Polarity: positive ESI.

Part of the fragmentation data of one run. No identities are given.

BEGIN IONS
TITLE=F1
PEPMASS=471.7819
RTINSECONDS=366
198.9038 43
200.9482 88
200.9612 50
208.8850 40
220.9227 29
222.9363 30
223.1306 29
226.8952 100
226.9519 68
254.8990 48
256.9683 26
260.8774 28
278.8126 38
283.1762 61
294.9158 57
295.9221 54
305.9345 37
307.8250 27
313.0114 28
333.0354 26
334.9210 33
377.8764 31
410.7793 27
413.2762 36
446.8042 40
456.8634 26
469.3218 53
469.3396 67
END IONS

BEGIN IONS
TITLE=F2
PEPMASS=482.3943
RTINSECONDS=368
200.9571 22
209.0415 14
217.1737 13
226.9402 23
226.9535 100
236.0324 13
241.9247 23
242.9710 13
252.9159 13
276.8832 22
280.9167 15
283.1584 24
283.1752 84
284.1817 27
292.8061 12
294.9080 14
314.9617 13
331.0605 17
344.8831 15
356.9177 13
366.9326 16
387.9851 20
403.2004 16
416.8932 16
425.8439 13
436.8184 13
458.8654 16
482.4000 21
END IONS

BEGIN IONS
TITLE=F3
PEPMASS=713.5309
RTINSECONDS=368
198.9543 12
225.0547 11
226.9519 53
226.9782 12
236.9198 8
242.9217 14
243.9432 9
281.9037 19
307.0145 9
322.8894 9
329.8889 9
331.2221 8
336.9101 9
340.0016 11
362.9221 11
379.9062 11
382.9662 13
424.8992 13
435.3241 65
452.8689 15
462.9102 9
502.9399 9
534.9627 14
565.5260 10
602.8423 13
603.9012 12
682.8303 12
713.5397 100
END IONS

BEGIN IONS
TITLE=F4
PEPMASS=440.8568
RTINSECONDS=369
195.1402 22
204.9101 29
215.8847 23
218.9363 23
220.9308 45
226.9500 47
228.9672 23
234.9283 30
239.1484 100
244.9627 23
253.1253 24
258.9031 26
298.8670 29
303.9003 49
304.9607 30
308.2549 25
311.3075 26
311.8777 27
316.9562 23
336.9776 25
342.9932 38
343.0372 30
374.9369 24
381.4205 23
396.8535 27
407.1568 26
411.0270 27
422.3636 23
END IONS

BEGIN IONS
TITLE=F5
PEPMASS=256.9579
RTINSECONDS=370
194.9820 26
200.9696 63
203.8618 28
203.9055 46
209.0888 100
213.1270 48
220.2815 24
225.0532 33
227.0832 37
227.1248 54
238.2270 59
239.1493 65
246.7365 30
252.9086 24
254.0589 28
255.0945 67
END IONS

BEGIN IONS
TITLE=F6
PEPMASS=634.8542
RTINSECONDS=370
198.9623 9
216.9308 11
225.0474 35
226.9518 100
228.9607 12
279.2233 12
294.9225 10
319.0144 7
362.8650 8
362.9220 30
376.9154 9
387.1159 8
400.9144 8
424.8810 8
425.8281 7
430.9115 26
442.7895 9
456.8959 11
472.7884 8
495.8933 11
498.9052 27
498.9196 20
498.9256 11
506.8775 8
564.0623 8
583.8470 8
617.7252 8
633.1926 8
END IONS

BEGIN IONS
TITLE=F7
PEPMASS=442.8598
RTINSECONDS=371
216.9255 28
226.8549 32
226.9533 100
229.0784 31
236.0982 26
249.1485 30
252.0281 28
288.9235 59
288.9396 26
290.8631 44
292.8978 29
295.9078 28
304.9232 28
304.9660 52
306.8401 28
307.8165 37
313.2633 31
322.8757 27
332.8874 26
340.3920 28
351.1973 28
351.9608 27
367.1524 29
372.1638 31
385.1714 28
408.2726 28
441.2801 34
441.3394 27
END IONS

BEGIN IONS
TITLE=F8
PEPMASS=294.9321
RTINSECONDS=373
203.1085 29
212.1716 25
212.9684 18
219.0609 24
220.8681 18
221.0842 22
221.1229 18
222.1325 15
226.9497 100
226.9933 23
227.0671 22
227.9607 22
238.8961 14
250.8338 14
253.0936 16
254.9283 15
263.1670 20
278.1730 27
280.3525 16
281.2657 9
END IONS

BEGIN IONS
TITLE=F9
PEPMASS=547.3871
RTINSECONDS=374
198.9554 8
211.0255 18
226.9579 26
244.9183 5
254.1175 5
295.9210 5
304.9590 7
305.1372 100
305.1773 6
306.1381 18
307.1471 7
318.7980 10
323.1483 43
323.3269 5
334.9490 6
336.8093 9
386.9186 6
398.8340 5
406.8284 6
435.2565 5
435.2731 5
461.0184 6
471.7790 7
471.8109 6
489.7984 18
489.8140 13
500.9747 5
545.7195 5
END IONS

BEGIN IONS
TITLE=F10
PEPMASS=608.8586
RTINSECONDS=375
198.9558 40
198.9595 43
200.9575 20
218.9136 14
220.9364 18
221.1389 13
226.9507 100
227.9445 13
232.9041 18
258.9632 18
267.9314 18
284.9575 21
296.9620 13
316.8572 20
336.9270 63
348.9890 18
350.8818 13
362.9103 20
377.2643 13
404.9007 30
443.4565 14
451.9719 14
472.9022 19
479.4440 13
498.5518 14
511.1341 23
519.8046 14
567.0365 17
END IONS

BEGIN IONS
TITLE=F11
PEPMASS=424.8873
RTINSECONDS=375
195.1338 15
201.1367 17
220.8908 19
220.9367 54
220.9818 13
225.0532 13
239.0854 15
239.1505 89
240.1494 23
245.0945 16
245.1197 90
246.1224 42
271.8697 14
288.9102 23
288.9245 100
288.9413 21
288.9536 23
306.8263 17
323.1095 14
330.9515 24
331.9249 30
355.8918 16
357.1454 16
357.1512 30
357.1564 21
365.1313 14
369.2644 14
384.2599 14
END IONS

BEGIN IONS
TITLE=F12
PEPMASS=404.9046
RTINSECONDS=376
195.1206 34
196.1273 15
200.9542 100
203.0758 15
217.9498 17
225.9104 23
226.9495 21
236.9198 15
239.1517 19
243.0068 19
268.1219 16
302.9910 19
305.9639 15
306.8723 16
308.9502 23
311.0618 15
314.2503 15
328.9026 15
329.0554 15
332.9069 16
335.0218 15
337.0450 15
346.8532 15
360.3312 25
367.2492 15
368.1974 15
371.2025 18
375.9275 17
END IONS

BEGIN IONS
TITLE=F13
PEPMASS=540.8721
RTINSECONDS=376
200.9539 70
226.9515 100
246.8351 14
254.8965 15
257.9532 14
267.9175 27
268.8933 16
276.9307 16
288.9170 16
294.9132 26
294.9233 24
327.1972 63
330.8322 21
330.8604 19
336.9253 91
349.2120 15
362.8646 19
365.0172 16
398.8168 14
405.8975 14
440.9463 16
451.8373 17
455.2909 15
467.8075 16
469.7928 15
471.8851 16
481.8787 22
485.8102 32
END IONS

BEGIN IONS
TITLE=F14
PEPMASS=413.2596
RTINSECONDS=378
197.0975 13
207.2130 12
220.9295 12
226.9516 24
232.9262 18
233.0737 12
269.0150 12
276.9641 12
278.8573 18
282.1495 12
286.8683 18
288.8694 14
288.9211 24
296.1791 14
304.9633 12
313.1983 12
319.8735 19
325.0172 19
326.8595 16
339.8838 14
346.8817 12
353.8357 12
365.9860 12
369.9897 18
387.9876 22
396.4054 12
411.3564 18
413.2627 100
END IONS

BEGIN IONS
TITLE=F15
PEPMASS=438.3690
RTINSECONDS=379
195.1210 10
196.2473 6
202.1171 5
216.9250 5
220.9272 6
226.9516 19
227.2078 6
232.9102 6
239.1494 100
240.1555 9
254.9022 8
258.9573 6
287.0614 7
300.8936 22
301.1366 5
310.9297 8
324.8322 13
341.9669 6
341.9924 6
342.9858 8
357.2214 6
363.0283 6
364.1667 6
380.8676 6
382.2401 6
419.2924 6
431.9084 5
436.3258 6
END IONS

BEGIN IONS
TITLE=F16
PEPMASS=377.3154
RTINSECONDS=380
196.9105 23
200.8590 25
204.0958 25
212.9394 28
218.8683 37
218.8815 52
222.8769 27
226.8918 22
232.0816 22
241.0447 37
250.1095 24
253.0084 24
254.8951 38
260.0572 24
277.0253 25
282.0261 31
283.0064 23
289.9266 25
291.1190 26
295.9315 45
296.9422 47
322.9513 37
332.9846 28
334.9714 23
337.9777 100
338.0125 28
367.8802 25
375.3253 23
END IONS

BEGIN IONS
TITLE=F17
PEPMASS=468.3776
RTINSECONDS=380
194.9286 11
195.1231 7
205.9457 7
215.0937 8
225.0716 7
226.9506 25
245.1173 15
262.9167 19
262.9385 11
272.9448 11
276.9208 7
283.1774 100
284.9076 7
288.9240 16
294.1514 8
302.2534 8
304.9607 9
312.9979 7
314.9155 9
350.9563 9
355.9033 7
371.9122 12
389.9220 7
410.9370 7
426.8048 8
458.9730 7
460.8179 8
466.5418 13
END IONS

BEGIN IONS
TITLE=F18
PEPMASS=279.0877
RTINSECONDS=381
194.9884 17
200.0029 11
201.0451 100
201.1802 9
202.0533 23
202.9994 20
203.0180 13
203.0387 14
203.0736 6
203.0954 10
205.0175 11
206.0116 11
219.0567 82
219.0745 11
224.1172 10
226.8925 18
230.0873 7
230.8914 12
235.1489 8
236.0394 7
238.0616 9
238.8937 9
244.0986 11
246.0421 13
250.1870 12
263.2241 11
277.1578 9
277.1782 12
END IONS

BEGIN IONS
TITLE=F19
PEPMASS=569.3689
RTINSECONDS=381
200.9523 13
205.0767 10
226.9534 100
270.9578 11
274.9501 9
288.9207 13
288.9325 14
294.9391 40
300.8927 11
308.9307 20
329.8978 13
334.8055 15
354.8702 9
362.9290 19
366.0006 10
371.2242 35
376.9119 31
388.9124 9
434.9041 9
434.9634 15
437.4265 11
446.8931 9
456.8568 10
470.9080 12
481.2255 9
485.7594 9
544.0115 13
553.4314 11
END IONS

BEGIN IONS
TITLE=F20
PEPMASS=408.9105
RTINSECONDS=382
195.1215 100
200.9588 8
203.0692 9
204.9605 12
206.1237 8
216.9177 15
225.0555 11
226.9518 12
227.9445 8
234.1078 11
246.9409 18
250.1810 21
254.1590 10
270.9845 10
272.9464 15
274.9171 9
276.1266 8
288.9246 10
295.8867 10
311.0483 8
314.0794 9
318.8586 11
320.0049 10
339.0265 14
358.0464 8
364.1638 9
367.7334 9
389.8918 10
END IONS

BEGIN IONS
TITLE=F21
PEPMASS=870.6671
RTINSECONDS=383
226.9541 100
226.9803 33
266.9442 11
271.1987 10
284.9588 14
288.9110 11
288.9250 10
306.8938 12
323.9107 10
362.9291 12
390.9183 12
396.0732 10
422.8734 15
424.8868 14
430.9102 22
436.8920 10
441.3008 17
465.2193 20
510.8405 10
549.8864 11
572.7227 10
594.5638 10
601.5449 11
643.1608 11
664.8795 10
716.9615 10
790.7872 10
846.2078 15
END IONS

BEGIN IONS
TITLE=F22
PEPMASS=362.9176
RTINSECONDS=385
199.1688 13
213.2388 13
224.8695 16
225.0520 19
226.9521 100
226.9644 34
228.8954 14
228.9533 12
230.1129 13
236.0912 13
237.1744 12
244.9603 13
248.9609 13
251.0278 17
252.1861 13
258.9968 12
260.9120 16
264.9555 14
276.8903 13
288.9318 14
296.9858 14
303.0203 13
304.3061 12
305.9077 13
305.9425 18
336.8914 23
361.2077 13
361.2223 13
END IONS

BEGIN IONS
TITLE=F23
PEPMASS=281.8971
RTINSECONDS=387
196.0071 17
199.0429 9
201.0429 20
202.0472 18
202.0714 12
204.9452 12
206.0951 8
208.1439 9
214.9298 9
215.1610 9
216.1457 14
216.9205 8
219.0583 34
219.0790 10
220.0602 26
220.0975 11
222.9066 9
225.0555 12
227.0463 10
231.1799 9
236.1194 12
241.0902 17
250.1627 9
250.1805 31
263.2415 12
265.9905 9
279.0940 35
280.0970 100
END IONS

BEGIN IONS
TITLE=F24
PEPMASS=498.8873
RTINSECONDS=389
225.0533 19
225.8853 5
226.9515 100
226.9655 32
226.9936 9
227.0071 8
237.2239 5
252.9256 5
268.2071 5
270.9477 10
277.8310 6
283.1763 19
283.2073 5
293.0392 7
294.8712 7
294.8949 5
294.9238 8
294.9373 7
300.8976 5
308.9345 9
313.8597 5
329.9334 5
361.0332 6
362.9244 13
385.2087 5
401.8133 7
402.9483 6
467.8829 9
END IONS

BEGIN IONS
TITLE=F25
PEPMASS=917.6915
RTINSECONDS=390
226.9523 100
232.8961 13
242.9251 23
262.2236 14
267.9240 15
288.9254 10
294.9763 9
315.0540 8
319.2234 9
362.9326 10
378.8945 13
424.9058 10
439.9015 11
439.9229 10
597.4871 17
606.7448 9
637.4810 23
637.5046 12
638.4886 20
719.6738 9
783.7157 10
802.3226 8
842.6255 9
878.7322 13
879.7275 13
879.7487 8
897.9389 12
915.7714 8
END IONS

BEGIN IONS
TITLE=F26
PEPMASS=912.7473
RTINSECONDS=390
198.9555 17
200.9584 8
226.9529 100
242.9265 12
243.2078 30
259.2046 8
261.2226 40
261.2436 13
262.2242 11
263.2258 9
263.2308 13
337.2765 11
362.9323 9
396.8859 8
430.9025 9
431.7748 6
523.4476 7
597.4869 29
598.4903 26
599.5057 37
599.5439 8
600.5091 12
750.9699 7
877.7341 85
877.7759 14
878.7271 37
879.7203 14
883.8444 6
END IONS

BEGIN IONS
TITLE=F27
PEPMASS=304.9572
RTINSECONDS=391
194.8880 23
195.0440 10
202.8751 14
207.8922 19
213.0555 21
217.1077 9
222.2009 9
224.8971 13
226.1799 13
227.2055 17
229.8575 22
236.8798 19
236.9811 28
239.9264 24
245.1181 100
245.1592 19
246.0085 6
246.1117 15
246.1958 30
247.0059 18
253.1959 18
273.1281 13
273.1408 20
288.8433 9
303.1349 17
END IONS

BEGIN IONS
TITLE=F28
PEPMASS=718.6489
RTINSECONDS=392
198.9565 12
226.9516 100
242.9206 13
242.9287 13
242.9591 11
270.9618 12
281.9156 12
284.9604 12
288.9109 23
301.2137 11
317.8835 13
319.7252 12
326.9401 11
351.0137 12
354.9135 12
371.1725 16
403.9028 15
430.9128 22
458.3173 12
467.9300 12
521.0135 16
538.9639 11
546.9503 11
550.8380 12
595.9525 12
601.8753 12
602.8663 13
617.6339 12
END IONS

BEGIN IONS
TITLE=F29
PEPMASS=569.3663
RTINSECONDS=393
216.9217 25
225.0531 47
226.9506 100
226.9654 45
226.9689 35
226.9828 21
232.9089 23
243.9274 26
253.1496 18
272.9505 20
288.9221 34
294.9368 26
300.8855 42
304.9674 21
336.9270 21
371.2193 60
371.2271 57
371.2325 47
386.9231 20
405.9121 18
418.9391 24
430.9418 23
436.8733 28
457.2674 18
469.7984 25
471.8061 18
489.7991 31
563.8151 19
END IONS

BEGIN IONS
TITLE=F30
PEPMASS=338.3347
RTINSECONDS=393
196.9213 23
200.8741 17
200.9523 34
208.8825 49
211.9287 24
213.9413 29
213.9726 29
218.8683 19
220.8612 26
225.0494 100
226.8918 21
233.9509 29
236.8939 25
244.8693 24
244.9867 20
252.9134 23
256.9708 20
263.9324 23
266.0829 24
279.1005 23
281.9439 26
303.3082 21
304.3034 22
305.1344 23
307.2237 30
310.9700 26
325.1324 22
338.3395 65
END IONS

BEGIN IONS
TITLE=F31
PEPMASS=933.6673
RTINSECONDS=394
216.9261 14
220.9340 14
226.9488 100
226.9554 82
226.9768 18
230.9862 14
242.9244 34
254.8819 10
280.9423 14
288.9171 20
294.9527 10
296.9277 10
349.1005 11
352.9091 11
364.8740 10
377.8711 11
398.8917 16
438.8972 11
460.9123 14
483.3568 10
496.9870 12
525.8896 15
550.8172 11
623.8849 13
667.8934 13
703.8407 12
914.5098 11
930.2003 12
END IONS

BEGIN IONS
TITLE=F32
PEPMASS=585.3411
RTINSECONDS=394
198.9543 14
200.9725 19
226.9516 80
226.9545 100
232.9040 21
243.0522 13
256.9929 12
265.0452 11
283.1610 12
312.9410 27
322.9967 12
362.9158 18
371.2274 64
381.8982 31
382.9122 17
398.9008 15
400.9136 13
446.8823 16
447.8640 16
450.8823 12
469.9341 13
473.8527 14
480.9105 18
492.9504 14
520.8367 12
523.9276 15
576.8371 17
585.3464 27
END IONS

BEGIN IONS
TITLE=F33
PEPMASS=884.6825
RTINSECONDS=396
198.9586 13
200.9602 14
216.9215 12
216.9498 9
225.0477 12
226.9507 100
242.9271 19
246.9517 13
269.1857 9
270.9773 10
288.9136 16
294.9395 10
306.8938 10
331.9161 9
350.8928 10
362.9068 11
362.9303 11
388.8648 9
404.9159 12
430.9134 11
636.8316 9
681.8567 12
698.8075 9
752.8634 9
791.1359 9
813.0026 11
881.7111 10
884.6760 17
END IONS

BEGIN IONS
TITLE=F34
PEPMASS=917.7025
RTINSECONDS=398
198.9716 11
226.9516 100
226.9819 7
243.2089 13
263.2355 9
288.9332 7
294.9618 7
319.2305 12
319.2512 8
362.9230 14
362.9280 12
424.8946 8
430.8373 8
430.9107 9
482.7953 9
597.4860 10
599.5131 24
601.5119 7
621.4832 18
622.4816 10
637.4780 43
638.4885 9
795.0330 7
847.6088 9
878.7602 10
879.7003 13
879.7362 22
879.7683 16
END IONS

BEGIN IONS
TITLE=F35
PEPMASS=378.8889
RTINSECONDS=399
195.1232 100
196.1316 43
202.1693 27
205.0767 28
208.8881 50
212.9014 26
216.9228 25
218.8650 49
226.8946 74
227.0763 26
230.8844 28
236.8680 28
251.1758 29
252.8623 26
252.8868 51
254.8865 58
262.9062 27
264.9206 26
278.9215 27
282.8571 28
296.9251 32
309.8372 27
322.9527 45
325.2151 26
330.0085 26
337.9735 88
341.0136 27
361.3131 26
END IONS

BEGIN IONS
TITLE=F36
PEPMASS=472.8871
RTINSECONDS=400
194.8666 14
198.9759 17
200.9525 100
208.8795 24
225.9106 17
226.9547 52
226.9737 16
226.9956 14
236.8774 19
242.8994 18
249.9110 18
256.9830 14
270.9404 28
274.8670 15
285.8178 16
288.9222 26
294.9205 34
313.2796 13
317.0461 14
352.9198 20
355.9928 13
356.9374 17
361.0041 13
372.9493 22
407.0201 19
457.3085 14
459.8227 15
471.3345 39
END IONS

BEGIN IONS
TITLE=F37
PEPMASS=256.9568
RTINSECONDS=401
197.0351 100
200.0917 63
205.1665 66
209.0371 86
210.1452 69
213.0466 86
213.1740 91
214.0085 91
214.0219 94
214.8042 46
215.9184 77
217.8798 63
218.1126 80
224.9430 37
225.1703 80
235.0034 57
237.2191 63
238.2199 89
239.1398 77
248.1668 31
249.8626 63
255.2534 49
END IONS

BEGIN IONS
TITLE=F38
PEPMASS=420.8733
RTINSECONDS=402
208.9243 23
216.9229 100
216.9566 27
218.9214 34
220.8817 20
220.9314 34
225.0532 23
226.9448 34
226.9656 40
240.1446 21
252.9426 21
254.9743 78
258.8588 22
260.9145 22
294.9316 20
306.8499 52
307.9889 23
312.8841 20
322.9609 20
329.9724 22
331.1524 21
339.0038 22
353.0673 33
363.9315 27
374.9072 21
401.3827 22
419.1075 22
419.2516 21
END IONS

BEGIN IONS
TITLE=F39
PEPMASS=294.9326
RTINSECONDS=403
201.1715 10
202.9296 8
203.0692 6
206.7681 5
210.9759 7
221.1980 10
224.1837 7
225.0532 8
225.9129 4
226.9515 100
227.8590 5
232.9429 5
236.8821 8
244.8980 11
247.0925 10
249.9812 13
253.1228 6
254.7572 5
261.1469 10
284.2465 4
293.1048 8
END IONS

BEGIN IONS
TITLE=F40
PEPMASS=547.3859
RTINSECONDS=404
208.8836 5
211.0249 6
216.9262 4
226.9517 40
226.9784 4
272.9436 15
305.1375 100
305.1744 7
306.1412 24
306.1605 4
306.8941 5
323.1519 27
330.8159 5
336.7996 6
358.9144 5
394.9377 4
426.7859 5
471.8004 4
487.8365 4
489.3490 5
END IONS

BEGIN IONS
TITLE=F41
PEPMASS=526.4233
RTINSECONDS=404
198.1950 12
199.1282 16
226.9526 85
234.9494 15
236.9049 23
254.8990 13
255.9142 12
262.9238 19
278.9522 12
284.8416 15
303.8068 14
308.9274 18
327.2017 100
327.2161 59
328.2076 29
330.8634 15
346.9330 12
396.8657 13
421.0056 13
443.8596 13
449.9953 16
451.9249 17
460.8099 19
464.8651 17
470.3426 12
479.8899 12
481.8133 18
526.4292 54
END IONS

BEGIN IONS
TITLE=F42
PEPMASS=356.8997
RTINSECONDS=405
200.9284 10
210.9737 10
211.9465 9
213.0064 10
213.2187 15
220.9334 100
221.9409 11
225.9175 11
232.9102 21
238.9410 17
240.9922 13
254.2493 11
255.8554 11
258.9893 10
270.9845 11
274.9222 9
287.1573 9
287.1988 10
288.9184 32
289.2103 14
293.9807 10
296.8961 9
301.0941 10
301.1340 10
305.9318 9
315.0160 10
324.8867 9
325.1489 10
END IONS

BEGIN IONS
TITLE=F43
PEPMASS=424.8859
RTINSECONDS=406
203.0778 25
218.8706 7
220.9329 55
220.9756 12
225.0537 10
232.9078 6
239.1487 100
239.1943 6
243.8260 6
245.1158 86
245.1613 13
270.9895 7
273.8901 6
278.1398 8
288.9231 70
296.8380 6
296.9172 7
304.9654 9
322.9609 6
324.3572 7
327.9594 6
331.9217 11
341.0136 7
352.9120 7
355.8860 7
394.8799 7
409.4474 10
422.1119 8
END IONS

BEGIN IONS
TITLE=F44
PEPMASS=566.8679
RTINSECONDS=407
198.9586 10
225.0551 29
226.9509 100
226.9787 9
234.9337 9
267.9011 10
267.9301 8
290.9702 6
294.9427 21
300.8958 6
312.0345 6
344.8550 9
349.0032 7
354.8209 8
361.0232 16
362.0300 17
362.9247 39
363.9282 6
371.1612 6
371.2143 9
385.9662 7
404.9682 9
427.8707 7
430.9094 16
430.9238 11
431.9135 9
498.8219 9
498.9108 8
END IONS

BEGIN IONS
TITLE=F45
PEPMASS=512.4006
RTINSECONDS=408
210.9315 16
216.9164 18
223.1969 15
225.0463 16
226.9472 36
236.9292 22
242.9252 28
244.9076 16
248.9802 16
254.8988 21
267.7972 19
267.9235 17
306.8978 17
308.8882 38
327.2010 100
327.2659 31
336.7863 21
336.8073 18
338.9451 21
347.8988 15
357.1519 25
362.2092 17
407.8026 20
408.7831 16
426.7963 29
471.7969 38
485.8030 20
493.4006 23
END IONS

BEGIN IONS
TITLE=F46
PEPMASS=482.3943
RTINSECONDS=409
201.1693 9
220.9341 13
221.1571 9
226.9529 42
277.0950 10
278.8989 15
283.1742 100
283.2099 10
284.1834 42
288.9214 16
294.9192 10
296.9541 10
303.9323 9
304.2233 10
319.8954 9
336.8118 9
346.8836 13
348.0687 9
348.9975 11
369.9766 16
384.8790 11
385.8670 13
398.9635 10
400.0007 9
413.3735 11
413.9155 13
425.3008 10
427.3426 9
END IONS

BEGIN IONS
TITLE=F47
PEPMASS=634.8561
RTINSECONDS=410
200.9544 9
218.8910 10
226.9512 100
228.9556 10
242.9198 18
250.8940 15
286.9628 10
294.9204 35
315.8153 9
331.9524 10
331.9691 10
347.1640 10
354.8115 10
361.0302 9
362.9216 62
374.9442 12
388.8134 10
392.0317 9
395.0077 9
427.8911 13
430.8401 12
430.9141 40
434.9311 13
442.9253 11
457.8782 13
528.8585 10
566.9081 11
569.9528 10
END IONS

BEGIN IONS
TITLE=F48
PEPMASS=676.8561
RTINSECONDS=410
198.9610 9
200.9544 16
220.9402 15
226.9531 100
232.9125 10
284.9529 13
286.8358 9
288.9250 11
311.0375 12
312.9423 12
327.0840 9
361.0302 8
362.9294 20
398.8046 9
404.9111 20
421.9893 9
430.9208 9
441.9220 10
490.7825 9
495.2647 11
519.8708 9
526.3422 9
540.8636 10
547.7848 9
633.1129 9
643.5607 12
663.4470 9
663.4723 14
END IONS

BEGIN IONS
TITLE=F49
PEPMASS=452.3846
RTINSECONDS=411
198.9537 18
198.9617 20
207.0808 14
216.9264 17
219.2286 14
226.9471 13
227.9560 14
239.1483 100
251.8701 15
286.9298 18
288.9248 26
308.9299 18
315.2035 15
317.9544 14
322.0125 14
324.8949 26
334.9041 14
346.9130 14
354.9019 14
367.9555 19
370.9077 15
385.1773 15
392.8596 14
397.7903 14
405.9376 14
409.8547 14
421.1438 14
435.3543 13
END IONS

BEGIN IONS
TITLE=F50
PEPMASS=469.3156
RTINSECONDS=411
200.9530 30
207.8768 16
219.1288 17
226.9102 17
226.9501 45
234.9236 17
245.1161 34
246.9169 16
260.9565 17
262.9162 16
262.9311 16
274.8867 16
276.9560 28
283.1768 100
284.1561 32
284.1693 27
291.1921 19
294.9201 37
307.9459 16
326.7989 16
330.9296 19
334.9097 16
353.8989 25
388.0230 16
394.8677 21
448.4315 16
451.3537 16
467.1984 16
END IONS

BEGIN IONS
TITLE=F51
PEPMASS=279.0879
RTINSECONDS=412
195.0483 7
197.0846 10
200.1003 6
201.0479 100
202.0459 20
202.9994 6
203.0910 9
204.0017 10
205.0920 9
208.8844 8
209.0924 9
209.2098 7
210.1363 10
213.0555 6
214.1406 7
219.0508 13
219.0609 12
220.0631 17
220.9363 6
223.0872 8
232.9195 7
236.0277 10
236.1029 7
239.0404 6
250.2015 10
260.0794 7
262.1770 7
277.1680 7
END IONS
